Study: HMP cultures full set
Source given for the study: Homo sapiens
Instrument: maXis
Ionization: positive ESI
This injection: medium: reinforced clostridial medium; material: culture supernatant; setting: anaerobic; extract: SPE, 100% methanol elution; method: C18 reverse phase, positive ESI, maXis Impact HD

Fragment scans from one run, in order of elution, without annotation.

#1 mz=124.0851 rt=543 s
strong (>30%): 124.0850
weak (<5%): 83.0575 84.0415 85.0751

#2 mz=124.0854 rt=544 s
strong (>30%): 124.0854
weak (<5%): 82.9803 83.0597 84.0465 89.0355

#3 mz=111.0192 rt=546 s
strong (>30%): 83.0592 84.0519 87.0020

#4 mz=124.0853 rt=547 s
strong (>30%): 124.0857
medium (5-30%): 83.0578

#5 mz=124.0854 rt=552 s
strong (>30%): 124.0852
medium (5-30%): 123.0911
weak (<5%): 123.0508 124.2873 124.3382

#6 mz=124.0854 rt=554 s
strong (>30%): 124.0856
weak (<5%): 83.0606 107.0571 112.0375

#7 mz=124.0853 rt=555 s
strong (>30%): 124.0854
weak (<5%): 83.0595 97.0746 107.0583

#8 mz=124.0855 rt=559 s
strong (>30%): 124.0848
weak (<5%): 83.0601 84.0449 97.0716

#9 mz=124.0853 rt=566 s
strong (>30%): 124.0853
medium (5-30%): 84.0597
weak (<5%): 83.0613 94.0283 107.0577

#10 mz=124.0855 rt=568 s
strong (>30%): 124.0856
weak (<5%): 108.0655

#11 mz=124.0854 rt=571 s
strong (>30%): 124.0853
medium (5-30%): 123.0889 124.0372

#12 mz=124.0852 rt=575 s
strong (>30%): 124.0850
medium (5-30%): 107.0575

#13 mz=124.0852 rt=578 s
strong (>30%): 124.0856
weak (<5%): 83.0583

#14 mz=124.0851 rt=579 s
strong (>30%): 124.0856
weak (<5%): 107.0605

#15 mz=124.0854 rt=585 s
strong (>30%): 124.0863
medium (5-30%): 84.0404 85.0749
weak (<5%): 97.0749

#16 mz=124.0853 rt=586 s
strong (>30%): 124.0853
medium (5-30%): 123.0913

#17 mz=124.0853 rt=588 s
strong (>30%): 124.0855
medium (5-30%): 83.0588
weak (<5%): 84.0477 116.9669

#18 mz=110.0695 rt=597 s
strong (>30%): 110.0678
medium (5-30%): 99.0128

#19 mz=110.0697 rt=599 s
strong (>30%): 87.0040 110.0700
medium (5-30%): 77.9970 96.0054

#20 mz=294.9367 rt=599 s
strong (>30%): 90.9748 158.9627 226.9481
medium (5-30%): 111.1078 149.1280 151.0041 159.9698 176.9700 184.8850 194.1278 215.1220 227.9473 232.0120 254.2805

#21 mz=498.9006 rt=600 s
strong (>30%): 90.9761 226.9472
medium (5-30%): 106.9509 116.9706 152.9691 158.9614 184.8839 305.9719 306.8883 343.9171 352.8174 408.7194 415.7595 426.8445

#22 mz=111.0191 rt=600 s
strong (>30%): 87.0032 96.0088 107.0107
medium (5-30%): 77.9979 87.0250 87.9883 88.0016 97.0097 99.0123 100.0238 105.0127
weak (<5%): 99.9492 100.9344

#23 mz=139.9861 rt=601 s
strong (>30%): 116.9707
medium (5-30%): 96.0137 97.0077 108.0196 112.9738 113.9609 114.9786 116.0282 117.9795 120.0157 122.0762 126.9652 131.9733 139.9898
